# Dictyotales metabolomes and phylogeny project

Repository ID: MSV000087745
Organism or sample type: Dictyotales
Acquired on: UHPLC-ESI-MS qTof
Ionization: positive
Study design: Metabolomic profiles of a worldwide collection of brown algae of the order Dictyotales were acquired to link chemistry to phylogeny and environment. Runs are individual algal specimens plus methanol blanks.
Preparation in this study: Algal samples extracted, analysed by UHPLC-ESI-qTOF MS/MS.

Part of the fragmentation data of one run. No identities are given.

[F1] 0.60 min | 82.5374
	49.986 7
	55.935 9
	56.965 100
	58.998 14
	71.951 15
	72.029 13
	77.008 18
	78.009 10
	79.019 8
	80.035 16

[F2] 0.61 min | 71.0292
	49.989 8
	54.938 8
	55.934 8
	56.966 6
	58.998 100
	59.521 20
	59.833 6
	67.191 7
	68.527 49
	71.027 8

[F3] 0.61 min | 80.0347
	56.965 100
	58.997 12
	70.012 3
	71.030 3
	74.979 11
	76.993 7
	77.010 6
	77.024 3
	80.036 6

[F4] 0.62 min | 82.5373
	56.964 100
	58.960 4
	58.997 7
	60.995 4
	62.025 3
	71.952 16
	74.974 4
	77.008 14
	79.018 10
	80.035 6

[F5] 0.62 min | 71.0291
	56.965 13
	58.998 100
	59.521 10
	63.148 8
	66.529 9
	66.808 38
	67.787 13
	68.526 86
	69.528 12
	71.028 59

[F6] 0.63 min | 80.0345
	45.032 3
	56.965 100
	58.997 18
	67.997 5
	70.013 3
	71.029 7
	74.975 7
	77.008 12
	78.010 3
	80.036 3

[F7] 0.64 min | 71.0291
	45.288 6
	46.392 30
	55.938 23
	58.998 100
	59.521 6
	59.964 8
	67.998 16
	68.527 94
	71.029 53

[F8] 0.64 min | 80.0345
	56.964 100
	57.917 3
	67.996 9
	71.951 3
	72.028 2
	74.974 3
	77.008 15
	78.007 8

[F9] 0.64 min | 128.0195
	56.965 15
	71.951 13
	84.960 19
	102.970 11
	105.003 15
	118.035 36
	120.981 20
	123.014 100
	124.015 15
	125.015 6

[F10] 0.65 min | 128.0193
	56.965 18
	71.952 6
	84.960 14
	102.970 7
	105.003 13
	118.034 31
	120.981 16
	123.014 100
	124.015 13
	125.010 8

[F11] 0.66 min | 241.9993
	106.950 26
	138.991 10
	153.009 21
	162.994 41
	163.994 16
	164.995 11
	190.988 17
	218.983 100
	219.985 27
	220.981 17

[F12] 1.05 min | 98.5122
	53.000 31
	55.054 37
	56.042 27
	56.050 100
	82.062 41
	90.951 37
	95.009 27
	95.018 37
	96.009 41
	97.007 63

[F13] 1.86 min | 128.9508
	54.033 16
	55.935 72
	70.066 17
	70.941 16
	82.070 51
	84.080 18
	97.007 100
	108.957 27
	113.109 17
	125.000 20

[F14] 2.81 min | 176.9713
	74.974 23
	84.962 22
	91.054 100
	92.057 31
	92.906 24
	106.994 26
	116.947 20
	125.004 19
	126.972 22
	170.946 20

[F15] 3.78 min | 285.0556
	143.083 20
	144.956 18
	200.916 14
	225.038 100
	242.984 19
	243.916 14
	253.035 28
	261.985 15
	263.907 43
	285.058 30

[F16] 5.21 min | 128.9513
	51.940 13
	55.935 20
	57.938 22
	78.997 19
	87.099 21
	88.075 51
	97.008 100
	108.959 22
	123.950 20
	125.959 22

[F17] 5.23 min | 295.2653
	85.027 100
	113.059 10
	125.065 16
	126.165 14
	165.169 14
	166.979 13
	203.940 11
	240.980 10
	293.234 11
	295.264 28

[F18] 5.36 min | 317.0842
	139.040 23
	169.015 32
	185.015 11
	211.021 100
	212.024 15
	226.023 14
	226.951 13
	285.055 52
	286.072 17
	317.080 57

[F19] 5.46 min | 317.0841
	139.037 9
	141.015 6
	167.031 7
	169.011 15
	211.022 100
	212.026 8
	229.039 3
	285.059 42
	286.067 5
	317.084 38

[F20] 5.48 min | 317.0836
	97.027 5
	139.038 11
	141.014 7
	167.031 4
	169.010 25
	211.021 100
	212.025 9
	229.035 4
	285.058 40
	317.084 32

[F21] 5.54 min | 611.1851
	139.034 4
	141.016 4
	169.011 3
	211.021 16
	285.058 18
	286.059 2
	317.085 100
	318.087 13
	319.089 3

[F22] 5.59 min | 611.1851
	139.039 3
	141.017 4
	167.033 3
	169.010 5
	211.022 13
	285.058 19
	317.084 100
	318.088 11
	319.096 3
	319.106 2

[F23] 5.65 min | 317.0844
	97.025 5
	139.037 8
	141.017 7
	167.033 7
	169.012 10
	211.021 100
	212.023 9
	285.059 44
	286.064 7
	317.084 28

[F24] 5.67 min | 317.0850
	141.015 16
	167.033 8
	169.009 10
	211.021 100
	212.026 8
	229.032 6
	285.057 49
	286.062 10
	286.072 10
	317.083 36

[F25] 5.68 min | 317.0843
	139.039 8
	141.018 8
	167.030 8
	169.008 8
	169.017 7
	211.022 100
	212.024 8
	212.032 8
	285.065 53
	317.088 18

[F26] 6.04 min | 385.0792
	149.030 48
	193.048 55
	205.015 45
	223.025 53
	237.039 43
	265.034 50
	283.046 47
	293.029 78
	311.037 60
	325.056 100

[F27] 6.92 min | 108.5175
	53.941 8
	56.964 6
	69.940 12
	81.936 11
	87.004 100
	90.948 52
	96.010 42
	97.008 23
	99.949 29
	106.964 7

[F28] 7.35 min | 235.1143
	58.068 25
	77.006 16
	81.072 23
	84.965 26
	91.054 100
	95.016 52
	113.027 21
	117.071 54
	142.122 21
	213.923 21

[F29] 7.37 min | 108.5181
	72.938 24
	87.004 100
	90.945 22
	90.953 24
	92.906 21
	93.054 15
	96.009 25
	97.007 27
	99.948 18
	106.962 18

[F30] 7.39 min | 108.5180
	55.934 14
	85.011 23
	87.004 100
	90.949 32
	96.011 58
	97.009 26
	99.946 21
	100.941 12
	106.015 22
	106.963 24

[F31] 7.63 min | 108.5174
	55.935 16
	72.938 13
	87.004 100
	90.947 27
	94.048 15
	96.010 26
	97.011 28
	99.948 21
	106.037 18
	106.960 9

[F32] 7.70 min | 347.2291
	95.093 4
	99.043 3
	123.041 3
	131.089 5
	161.064 3
	192.118 3
	199.115 4
	285.126 3
	345.183 3
	347.230 100

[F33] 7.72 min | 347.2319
	199.230 3
	205.040 3
	219.098 3
	224.000 3
	229.154 4
	230.215 3
	249.895 4
	327.090 3
	345.181 3
	347.230 100

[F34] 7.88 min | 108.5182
	55.933 17
	72.937 17
	81.935 16
	87.003 100
	90.949 38
	96.010 54
	97.011 27
	99.976 19
	106.017 26
	106.964 15

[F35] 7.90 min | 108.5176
	72.937 12
	81.937 26
	87.004 100
	90.907 13
	90.947 44
	94.012 15
	96.010 19
	97.009 55
	99.949 19
	106.016 12

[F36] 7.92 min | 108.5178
	55.932 13
	56.965 32
	72.935 21
	86.010 19
	87.003 93
	90.946 35
	96.009 100
	97.009 29
	99.948 24
	106.014 20

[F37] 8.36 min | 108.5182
	57.932 19
	72.938 29
	87.005 100
	88.004 7
	90.947 41
	96.009 48
	97.009 23
	99.947 12
	104.018 14
	106.017 26

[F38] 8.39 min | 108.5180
	55.054 7
	81.938 16
	87.004 100
	90.948 37
	92.048 9
	93.057 8
	97.009 24
	98.003 11
	99.948 13
	106.015 9

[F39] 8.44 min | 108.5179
	57.934 14
	72.936 24
	87.005 100
	88.006 16
	89.942 12
	90.947 58
	91.052 13
	96.010 27
	97.012 39
	101.948 13

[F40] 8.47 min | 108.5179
	72.938 52
	86.008 19
	87.005 100
	90.949 45
	96.009 34
	97.010 23
	97.030 18
	98.016 13
	99.947 29
	106.018 26

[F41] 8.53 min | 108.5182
	57.935 22
	67.052 15
	72.935 18
	87.004 100
	90.948 30
	91.057 16
	91.953 21
	96.010 43
	97.009 12
	106.016 34

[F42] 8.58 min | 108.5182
	68.954 12
	81.938 17
	82.067 15
	87.004 100
	88.004 22
	90.950 36
	95.048 14
	96.011 46
	97.008 31
	106.014 14

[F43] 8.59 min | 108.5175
	55.934 20
	57.907 23
	72.936 24
	86.006 25
	87.004 100
	90.049 15
	90.947 31
	96.010 29
	97.009 47
	99.948 63

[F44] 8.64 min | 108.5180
	72.938 26
	81.069 15
	87.004 85
	90.947 50
	92.952 18
	96.010 61
	97.011 100
	99.947 27
	106.014 18
	106.961 14

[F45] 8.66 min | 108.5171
	78.000 10
	87.004 100
	89.952 9
	90.949 16
	92.986 9
	96.010 32
	97.010 16
	97.930 9
	99.948 18
	106.016 18

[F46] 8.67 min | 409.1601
	89.061 51
	105.069 100
	111.082 55
	133.018 51
	136.092 62
	147.117 49
	195.127 65
	217.060 54
	289.102 51
	315.216 52

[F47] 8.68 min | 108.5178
	78.000 19
	86.006 14
	87.003 100
	90.948 41
	96.009 22
	97.012 23
	99.016 24
	100.950 28
	106.015 43
	106.964 22

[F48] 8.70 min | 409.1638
	80.060 13
	105.069 9
	119.094 10
	133.087 10
	133.105 12
	182.112 9
	246.100 9
	268.014 10
	311.195 14
	409.159 100

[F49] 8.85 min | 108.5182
	57.934 12
	72.938 27
	84.004 17
	87.004 100
	90.948 29
	96.009 61
	97.010 50
	97.028 19
	106.015 12
	106.961 12

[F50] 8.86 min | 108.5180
	55.935 12
	57.933 7
	72.938 8
	87.004 100
	88.024 9
	90.948 27
	93.060 11
	96.010 30
	97.009 34
	106.014 19

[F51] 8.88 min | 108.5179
	55.936 19
	55.947 7
	57.935 10
	87.004 100
	88.004 14
	90.947 13
	93.957 8
	96.009 39
	97.010 46
	106.015 9

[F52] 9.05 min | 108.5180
	56.967 14
	57.934 10
	69.995 12
	86.006 9
	87.004 100
	90.948 12
	96.009 47
	97.010 64
	99.949 9
	106.015 42

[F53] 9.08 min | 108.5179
	57.934 15
	72.937 24
	86.006 17
	87.004 100
	88.004 19
	90.948 30
	96.008 21
	97.009 55
	106.015 30
	106.964 13

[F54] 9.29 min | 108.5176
	55.934 30
	56.965 13
	57.933 18
	87.004 100
	90.946 24
	96.009 27
	97.011 63
	97.084 19
	102.959 14
	106.016 18

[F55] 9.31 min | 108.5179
	55.934 14
	57.934 14
	78.002 14
	86.007 17
	87.004 100
	90.948 46
	96.008 15
	97.009 36
	98.940 15
	106.016 23

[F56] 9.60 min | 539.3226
	123.118 3
	184.107 3
	211.205 3
	259.084 4
	285.243 3
	299.235 3
	313.269 4
	377.256 4
	399.262 3
	539.322 100

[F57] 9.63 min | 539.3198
	185.051 9
	211.150 8
	243.218 6
	269.239 8
	285.242 6
	321.239 6
	337.223 6
	340.336 6
	379.284 6
	539.322 100

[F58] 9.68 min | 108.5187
	57.935 18
	87.004 74
	90.949 30
	91.055 23
	96.009 100
	97.010 50
	97.028 20
	98.010 27
	99.950 29
	106.014 54

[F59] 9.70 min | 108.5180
	71.930 24
	72.936 25
	87.004 100
	90.947 38
	97.010 76
	99.952 30
	101.138 18
	102.952 13
	106.015 27
	106.970 18

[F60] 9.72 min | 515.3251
	71.011 2
	71.086 2
	96.940 3
	99.045 2
	200.978 2
	328.202 2
	421.139 2
	481.303 2
	513.469 2
	515.321 100

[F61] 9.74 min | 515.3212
	139.048 1
	185.040 1
	226.896 1
	246.152 1
	280.272 1
	332.294 2
	403.707 1
	411.347 1
	437.089 1
	515.318 100

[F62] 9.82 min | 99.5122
	45.023 40
	56.965 67
	57.935 38
	58.064 32
	59.011 33
	59.063 100
	72.083 46
	72.937 46
	92.955 43
	93.960 31

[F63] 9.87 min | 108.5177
	57.935 47
	72.945 30
	87.004 100
	90.947 26
	95.015 21
	96.007 23
	97.010 58
	97.067 23
	99.949 59
	106.015 37

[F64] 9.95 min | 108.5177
	57.936 34
	72.938 28
	87.005 89
	88.948 16
	90.950 25
	96.009 100
	97.010 58
	101.947 20
	102.025 16
	106.015 85

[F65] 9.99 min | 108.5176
	56.965 20
	84.946 24
	87.004 49
	90.950 25
	96.010 46
	97.009 100
	98.959 21
	101.001 17
	105.015 17
	106.014 35

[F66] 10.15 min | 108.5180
	55.936 21
	57.934 27
	83.090 22
	86.005 15
	87.005 33
	90.948 20
	96.009 48
	97.010 100
	105.007 15
	106.017 25

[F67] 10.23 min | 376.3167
	107.069 3
	133.088 5
	143.093 4
	195.106 3
	195.122 4
	244.120 3
	261.235 3
	285.854 3
	374.253 3
	376.318 100

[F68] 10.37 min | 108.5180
	46.026 11
	56.966 24
	57.935 34
	87.004 100
	90.947 14
	92.948 12
	96.008 13
	97.009 66
	99.951 24
	106.015 60

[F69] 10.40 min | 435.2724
	87.048 9
	107.064 7
	107.086 11
	109.104 10
	155.070 10
	164.139 8
	175.032 8
	239.147 8
	244.070 14
	435.272 100

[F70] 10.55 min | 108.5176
	55.934 18
	71.942 18
	72.938 15
	87.004 100
	89.952 17
	90.948 35
	96.010 20
	97.013 68
	101.948 21
	106.014 32

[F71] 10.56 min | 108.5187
	51.929 12
	57.933 12
	65.038 12
	77.998 17
	87.003 100
	90.948 33
	96.009 12
	97.010 58
	105.017 31
	106.015 37

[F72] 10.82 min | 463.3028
	107.089 5
	127.055 4
	137.131 3
	138.129 3
	325.927 4
	365.118 4
	385.294 39
	386.315 4
	444.369 3
	463.302 100

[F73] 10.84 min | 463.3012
	109.103 8
	172.911 12
	293.282 8
	383.735 15
	385.295 100
	386.292 9
	386.317 9
	386.992 9
	461.263 8
	463.307 81

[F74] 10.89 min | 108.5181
	57.931 7
	72.937 14
	87.003 54
	89.948 8
	90.948 13
	95.026 8
	96.011 39
	97.011 100
	99.947 17
	105.041 7

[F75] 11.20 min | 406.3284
	95.074 6
	153.022 6
	195.125 5
	281.212 5
	344.294 5
	360.321 80
	360.333 53
	361.322 14
	404.317 6
	406.327 100

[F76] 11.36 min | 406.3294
	95.084 7
	137.097 7
	197.129 10
	229.105 8
	299.692 13
	353.234 8
	358.310 10
	360.321 100
	361.332 30
	404.315 7

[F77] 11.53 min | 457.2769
	79.053 4
	212.164 6
	312.265 5
	313.167 6
	326.364 9
	328.858 6
	438.173 5
	438.198 6
	454.228 6
	457.278 100

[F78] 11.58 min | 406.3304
	95.087 7
	179.108 6
	185.162 14
	313.104 14
	360.322 59
	361.328 15
	370.974 8
	388.325 9
	404.305 9
	406.335 100

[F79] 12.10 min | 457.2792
	89.064 2
	137.135 2
	287.169 2
	313.155 3
	313.169 4
	335.303 2
	385.355 2
	388.063 4
	437.294 2
	457.280 100

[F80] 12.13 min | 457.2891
	59.007 100
	81.069 26
	89.058 26
	113.092 25
	140.114 25
	203.133 60
	233.076 25
	313.151 66
	371.802 40
	448.167 72

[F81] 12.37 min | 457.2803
	57.069 3
	101.067 6
	106.077 5
	113.058 2
	219.102 3
	221.072 3
	266.097 2
	301.742 5
	313.164 5
	457.278 100

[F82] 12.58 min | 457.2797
	55.968 1
	89.060 1
	154.059 4
	218.114 1
	313.157 2
	313.174 2
	314.158 1
	408.075 1
	455.253 2
	457.277 100

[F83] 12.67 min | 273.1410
	106.066 8
	123.985 13
	166.067 10
	167.072 44
	168.082 9
	180.080 100
	181.087 44
	271.186 10
	271.204 8
	273.138 30

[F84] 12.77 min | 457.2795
	171.065 3
	184.946 2
	226.174 3
	271.157 4
	313.166 5
	313.182 2
	369.212 4
	399.943 3
	432.006 2
	457.277 100

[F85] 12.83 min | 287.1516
	101.062 6
	108.083 6
	168.079 10
	180.082 100
	181.087 47
	181.105 11
	182.090 13
	195.103 7
	270.153 6
	271.121 7

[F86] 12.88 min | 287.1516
	106.068 11
	173.127 12
	180.080 100
	181.085 51
	181.092 47
	182.092 11
	261.142 9
	269.152 12
	271.134 10
	287.149 13

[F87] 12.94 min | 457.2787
	221.124 4
	314.163 3
	319.229 2
	457.282 100

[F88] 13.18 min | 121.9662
	53.037 66
	62.930 73
	67.053 45
	95.085 45
	100.947 66
	105.075 64
	107.049 45
	107.072 55
	108.075 57
	121.966 100

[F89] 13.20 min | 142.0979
	59.060 6
	62.929 21
	72.938 6
	91.966 3
	98.952 11
	108.959 5
	121.966 100
	124.044 6
	126.974 8
	131.950 7

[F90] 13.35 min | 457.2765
	81.097 2
	99.048 2
	113.022 2
	151.143 3
	176.806 3
	208.052 2
	313.163 4
	315.742 2
	415.840 2
	457.278 100

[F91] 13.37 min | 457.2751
	185.113 43
	286.287 43
	313.161 100
	319.194 67

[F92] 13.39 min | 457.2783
	209.142 3
	255.317 1
	313.161 3
	313.169 3
	343.953 12
	369.237 1
	425.002 2
	453.153 3
	457.280 100

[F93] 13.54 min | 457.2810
	163.999 2
	200.846 2
	223.098 2
	457.279 100

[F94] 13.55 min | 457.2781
	312.121 5
	313.160 5
	343.256 6
	356.166 2
	359.172 2
	449.314 2
	457.279 100

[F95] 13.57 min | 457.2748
	101.055 56
	190.988 79
	313.163 33
	313.179 100
	341.217 33
	349.085 28
	384.192 18

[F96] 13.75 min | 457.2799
	142.088 2
	157.088 3
	171.064 2
	313.159 4
	315.082 2
	414.898 2
	454.871 6
	457.275 100

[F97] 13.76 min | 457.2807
	50.006 1
	62.032 2
	215.272 3
	313.161 1
	314.155 3
	369.232 2
	444.308 3
	457.277 100

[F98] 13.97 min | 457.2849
	45.033 4
	76.083 6
	289.099 4
	313.165 6
	314.168 2
	455.747 3
	457.281 100

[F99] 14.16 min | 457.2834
	59.061 5
	89.059 3
	313.165 3
	407.162 3
	447.990 2
	457.283 100

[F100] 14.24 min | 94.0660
	51.023 4
	53.039 13
	67.053 3
	78.035 6
	94.065 100

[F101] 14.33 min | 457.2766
	58.075 3
	84.906 3
	191.178 2
	220.853 4
	237.175 3
	313.160 10
	334.344 4
	415.257 3
	447.203 2
	457.275 100

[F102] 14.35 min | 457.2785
	118.996 2
	177.042 4
	202.180 2
	202.882 2
	231.139 2
	414.094 4
	441.225 3
	452.820 3
	455.679 2
	457.283 100

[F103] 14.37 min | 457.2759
	45.033 100
	135.087 50
	139.086 50
	164.131 61
	256.321 50
	365.050 50
	443.440 44
	455.665 44

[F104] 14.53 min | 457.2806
	55.924 2
	135.000 2
	239.233 3
	317.808 6
	354.963 2
	369.228 3
	401.873 2
	449.833 1
	455.203 2
	457.279 100

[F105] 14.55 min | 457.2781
	89.059 5
	177.114 3
	209.876 3
	301.883 6
	313.172 3
	313.191 3
	314.185 4
	390.746 3
	410.268 3
	457.276 100

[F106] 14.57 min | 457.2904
	72.978 16
	157.059 26
	193.913 100
	279.016 15
	353.190 61

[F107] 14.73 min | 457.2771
	95.049 3
	257.175 4
	257.194 2
	313.154 6
	376.801 8
	436.371 6
	457.276 100

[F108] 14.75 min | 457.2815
	158.962 47
	187.120 47
	248.967 100
	313.157 95
	419.480 47

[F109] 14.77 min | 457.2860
	44.909 40
	135.004 85
	169.096 60
	276.133 85
	313.168 100
	341.851 55
	452.962 100

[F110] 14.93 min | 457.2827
	89.058 2
	107.935 2
	207.776 2
	455.181 3
	457.281 100

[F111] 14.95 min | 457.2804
	51.910 2
	112.893 2
	381.168 7
	401.997 4
	457.275 100

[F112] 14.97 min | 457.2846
	46.058 2
	83.084 2
	89.058 3
	146.905 2
	153.876 3
	313.156 2
	435.810 2
	457.282 100

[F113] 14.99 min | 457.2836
	59.087 2
	121.100 6
	179.912 3
	295.165 3
	313.158 3
	313.171 3
	314.860 3
	440.051 2
	440.961 2
	457.280 100

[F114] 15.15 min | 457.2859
	114.878 21
	145.861 14
	309.381 60
	313.170 100
	314.170 22
	447.266 13
	450.742 13

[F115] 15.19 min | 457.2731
	53.905 83
	130.166 38
	161.836 38
	167.105 100
	229.739 38
	287.792 96
	320.693 58
	361.083 38
	454.657 38

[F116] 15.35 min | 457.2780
	45.035 8
	52.917 2
	212.139 2
	235.181 7
	298.133 2
	313.170 3
	438.898 2
	457.279 100

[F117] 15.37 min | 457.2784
	53.061 4
	68.005 3
	90.974 5
	185.114 3
	287.244 4
	313.152 4
	314.157 3
	326.719 10
	363.157 3
	457.275 100

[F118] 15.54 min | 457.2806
	45.033 7
	173.814 3
	245.816 3
	366.674 2
	454.154 3
	455.273 7
	457.285 100
